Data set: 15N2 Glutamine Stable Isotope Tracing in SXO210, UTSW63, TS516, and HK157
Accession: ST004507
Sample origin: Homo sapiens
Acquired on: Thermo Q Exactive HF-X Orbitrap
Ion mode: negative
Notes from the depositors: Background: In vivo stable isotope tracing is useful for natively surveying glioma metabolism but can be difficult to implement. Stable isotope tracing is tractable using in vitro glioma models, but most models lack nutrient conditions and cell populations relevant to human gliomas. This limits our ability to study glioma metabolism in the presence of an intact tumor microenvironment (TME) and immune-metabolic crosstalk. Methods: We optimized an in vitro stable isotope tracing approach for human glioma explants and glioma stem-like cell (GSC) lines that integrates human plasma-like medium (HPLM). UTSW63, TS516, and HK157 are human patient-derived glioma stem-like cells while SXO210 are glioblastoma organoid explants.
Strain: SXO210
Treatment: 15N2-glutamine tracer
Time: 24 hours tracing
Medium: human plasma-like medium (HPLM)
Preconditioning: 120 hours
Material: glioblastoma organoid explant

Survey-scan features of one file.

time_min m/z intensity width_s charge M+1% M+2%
8.93 121.026 3.0e5 5 - - -
8.93 366.109 2.7e5 7 - - -
8.93 261.073 1.0e5 8 - - -
8.93 135.031 1.0e5 32 - - -
8.93 164.464 9.7e4 25 - - -
8.93 99.020 9.4e4 27 - - -
8.93 77.810 7.3e4 16 - - -
8.93 118.051 7.0e4 7 - - -
8.95 165.036 5.3e5 16 - - -
8.95 83.025 4.8e5 8 - - -
8.95 109.041 4.0e5 8 - - -
8.95 360.011 2.5e5 12 - - -
8.95 225.062 2.4e5 10 - - -
8.95 359.120 2.3e5 9 - - -
8.95 119.011 1.7e5 29 - - -
8.95 223.020 1.5e5 21 - - -
8.95 342.000 1.3e5 7 - - -
8.95 100.004 1.2e5 34 - - -
8.95 165.578 9.5e4 28 - - -
8.95 84.009 8.1e4 18 - - -
8.95 297.153 7.4e4 12 - - -
8.97 154.062 4.6e5 20 - - -
8.97 166.025 3.2e5 17 - - -
8.97 179.058 2.9e5 12 - - -
8.97 121.034 2.3e5 8 - - -
8.97 221.012 2.0e5 13 - - -
8.97 229.012 1.7e5 12 - - -
8.97 112.004 6.8e4 23 - - -
8.97 128.038 5.9e4 43 - - -
8.99 558.065 5.0e5 10 1 14 -
8.99 166.018 1.9e5 12 - - -
8.99 131.071 7.0e4 31 - - -
8.99 164.728 6.6e4 23 - - -
9.01 174.041 5.8e5 10 - - -
9.01 124.040 1.4e5 69 - - -
9.01 94.991 1.1e5 9 - - -
9.01 140.986 9.6e4 10 - - -
9.01 164.993 8.9e4 14 - - -
9.01 134.047 8.5e4 50 - - -
9.01 123.056 7.9e4 24 - - -
9.01 82.030 7.7e4 25 - - -
9.03 165.032 4.0e5 38 - - -
9.03 165.040 1.6e5 8 - - -
9.03 80.012 8.7e4 15 - - -
9.03 191.056 8.1e4 9 - - -
9.05 131.035 3.2e5 12 - - -
9.05 96.977 1.1e5 40 - - -
9.05 126.020 1.0e5 35 - - -
9.05 156.994 6.7e4 34 - - -
9.05 177.041 5.2e4 12 - - -
9.06 127.897 9.5e4 14 - - -
9.06 351.998 6.3e4 12 - - -
9.08 165.011 3.1e5 7 - - -
9.08 122.025 2.3e5 132 - - -
9.08 124.004 8.6e4 17 - - -
9.08 374.979 7.9e4 7 - - -
9.08 87.020 5.8e4 12 - - -
9.08 376.976 5.2e4 10 - - -
9.10 352.997 7.0e5 10 1 10 57
9.10 323.029 3.8e5 10 - - -
9.10 356.993 2.4e5 10 - - -
9.10 110.036 7.9e4 12 - - -
9.10 261.109 7.7e4 9 - - -
9.10 269.249 7.2e4 60 - - -
9.10 108.022 5.4e4 7 - - -
9.10 427.966 5.3e4 15 - - -
9.12 106.041 7.4e5 7 - - -
9.12 333.060 4.7e5 9 - - -
9.12 83.025 3.3e5 12 - - -
9.12 91.030 1.7e5 6 - - -
9.12 98.967 1.3e5 20 - - -
9.12 134.036 8.4e4 5 - - -
9.12 170.996 7.8e4 14 - - -
9.12 162.020 7.7e4 25 - - -
9.12 160.949 6.9e4 55 - - -
9.12 156.030 6.2e4 12 - - -
9.12 141.056 5.2e4 24 - - -
9.14 165.037 3.2e5 7 - - -
9.14 159.030 1.8e5 10 - - -
9.14 287.949 9.0e4 31 - - -
9.14 159.066 8.8e4 16 - - -
9.16 167.997 3.1e5 8 - - -
9.16 86.025 1.1e5 21 - - -
9.16 121.040 1.0e5 24 - - -
9.16 628.057 8.1e4 9 - - -
9.16 297.244 6.2e4 6 - - -
9.16 350.942 5.9e4 8 - - -
9.16 118.051 5.7e4 22 - - -
9.16 355.996 5.3e4 8 - - -
9.16 425.950 4.9e4 8 - - -
9.18 606.075 6.7e5 13 - - -
9.18 369.983 4.2e5 13 - - -
9.18 291.084 2.7e5 8 - - -
9.18 385.957 2.1e5 10 - - -
9.18 342.956 1.4e5 8 - - -
9.18 446.051 8.5e4 8 - - -
9.18 357.000 7.6e4 31 - - -
9.18 451.986 4.7e4 10 - - -
9.20 246.968 1.0e6 10 - - -
9.20 324.946 7.0e5 9 - - -
